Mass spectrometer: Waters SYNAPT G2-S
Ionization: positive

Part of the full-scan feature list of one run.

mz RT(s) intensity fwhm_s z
233.0788 322 3.3e3 16 -
151.9226 322 2.7e3 252 -
190.9336 326 7.6e3 252 -
130.9668 326 2.5e3 244 1
167.9176 330 3.0e3 244 -
112.9563 330 2.5e3 256 -
755.3677 334 4.7e3 24 2
755.6182 334 4.5e3 12 -
208.9440 339 3.4e3 245 1
218.9284 339 2.8e3 256 -
209.9283 339 1.8e3 227 1
714.8663 345 3.1e3 32 2
714.6967 345 2.1e3 12 3
227.1757 350 3.1e3 21 -
715.1958 358 2.3e3 32 -
748.2487 362 4.1e3 32 -
748.1254 362 2.2e3 20 -
269.1358 374 8.6e4 16 1
229.1435 374 2.9e4 16 -
849.7859 374 1.1e4 12 -
813.6169 374 1.0e4 12 1
849.8717 374 8.7e3 17 -
848.4677 374 7.9e3 12 2
847.6076 374 7.2e3 12 -
814.4406 374 7.2e3 17 -
813.6660 374 6.9e3 12 -
847.6493 374 6.6e3 17 -
849.6932 374 6.6e3 12 -
812.9223 374 6.5e3 17 -
847.7373 374 6.3e3 21 2
812.8336 374 6.0e3 12 -
848.3291 374 5.2e3 12 2
848.2809 374 4.9e3 12 -
847.9665 374 4.3e3 21 -
171.1017 374 4.3e3 20 -
810.3176 374 3.7e3 37 -
812.3095 374 3.6e3 21 -
812.1354 374 3.0e3 12 -
848.1952 374 3.0e3 17 -
813.3537 374 2.6e3 17 -
810.9387 374 2.4e3 24 -
812.2861 374 2.4e3 25 2
814.4038 374 2.3e3 29 1
847.2336 374 1.9e3 25 -
814.4854 379 4.1e3 22 -
810.6689 379 2.9e3 12 -
849.5878 379 2.8e3 25 -
847.0555 379 2.6e3 29 -
780.5463 379 2.3e3 46 -
233.1145 382 3.6e3 24 -
703.5719 382 2.6e3 66 -
828.5476 387 3.8e3 21 -
809.5811 387 2.0e3 46 -
759.5699 387 1.8e3 42 -
812.0927 391 2.4e3 36 -
183.9886 396 2.1e3 16 -
810.5935 399 3.9e3 42 1
291.1565 408 6.3e3 17 -
261.1464 416 2.9e3 17 -
213.1464 420 8.0e3 25 -
249.1460 420 2.9e3 25 -
321.2058 420 2.3e3 20 -
261.1097 428 1.5e4 20 1
433.2563 428 4.0e3 17 -
455.2707 428 3.5e3 12 -
477.2829 428 2.5e3 17 -
335.1819 428 1.8e3 20 -
543.3224 428 1.8e3 25 -
550.3312 436 3.2e3 13 -
572.3430 436 2.1e3 25 -
277.1412 440 4.1e3 25 -
594.3556 440 2.0e3 29 -
259.0947 440 2.0e3 12 -
288.2896 445 6.7e4 17 1
250.1781 445 2.2e4 12 -
513.3122 448 4.7e3 32 2
579.8550 448 2.9e3 20 -
557.8400 448 2.3e3 12 -
244.2640 453 2.9e4 12 -
167.9943 453 1.9e4 16 -
115.9644 453 3.1e3 137 -
141.9837 453 2.5e3 125 -
286.2739 457 2.2e4 16 -
302.2689 457 6.1e3 17 -
271.1882 457 3.7e3 17 -
809.5761 460 1.9e3 32 -
316.3212 465 3.5e4 17 1
275.1619 465 1.0e4 25 -
491.2963 469 6.0e3 29 -
293.1724 469 5.6e3 22 -
300.3259 469 4.6e3 12 -
557.3386 469 2.6e3 17 -
139.9883 474 6.1e3 172 -
447.2719 474 5.4e3 25 -
425.2603 474 4.8e3 13 -
469.2867 474 4.3e3 17 -
608.8733 474 3.4e3 29 -
630.8865 474 3.3e3 17 -
272.2950 477 1.9e4 13 -
542.3326 477 1.4e4 12 2
